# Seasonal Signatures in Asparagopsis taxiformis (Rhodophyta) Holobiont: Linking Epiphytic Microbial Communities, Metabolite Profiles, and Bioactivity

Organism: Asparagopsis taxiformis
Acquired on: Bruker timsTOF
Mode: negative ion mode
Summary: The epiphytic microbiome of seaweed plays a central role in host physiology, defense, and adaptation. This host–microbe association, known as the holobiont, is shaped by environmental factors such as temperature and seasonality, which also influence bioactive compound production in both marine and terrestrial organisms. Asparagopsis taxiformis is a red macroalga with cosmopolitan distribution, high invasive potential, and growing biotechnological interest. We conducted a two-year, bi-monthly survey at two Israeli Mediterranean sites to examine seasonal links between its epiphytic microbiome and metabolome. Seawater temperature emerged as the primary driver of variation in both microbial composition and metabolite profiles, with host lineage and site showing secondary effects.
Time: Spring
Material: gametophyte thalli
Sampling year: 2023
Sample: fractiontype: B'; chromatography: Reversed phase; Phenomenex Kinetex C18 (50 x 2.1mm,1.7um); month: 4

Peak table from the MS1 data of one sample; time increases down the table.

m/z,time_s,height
816.890,498,2.1e3
221.154,498,1.5e3
818.889,498,1.5e3
505.353,499,2.3e3
778.878,499,2.1e3
174.841,499,1.2e3
732.896,501,2.8e3
814.852,501,2.2e3
906.789,501,1.8e3
944.803,501,1.8e3
816.853,501,1.5e3
154.947,501,1.3e3
166.898,502,1.7e3
345.283,502,1.4e3
499.193,503,2.6e3
559.213,503,2.1e3
537.168,503,1.5e3
210.887,504,1.7e3
776.876,504,1.3e3
341.270,504,1.3e3
303.233,505,2.2e3
134.973,505,1.9e3
240.752,505,1.9e3
744.940,505,1.5e3
760.970,506,2.9e3
238.754,506,1.8e3
884.886,506,1.6e3
286.740,508,2.7e3
952.776,508,2.3e3
511.327,508,1.5e3
954.774,509,2.1e3
186.861,509,1.5e3
827.917,511,1.7e3
403.288,511,1.3e3
803.899,513,3.0e3
918.857,513,3.0e3
848.843,513,1.3e3
756.906,514,2.3e3
720.932,514,1.2e3
233.155,515,2.0e3
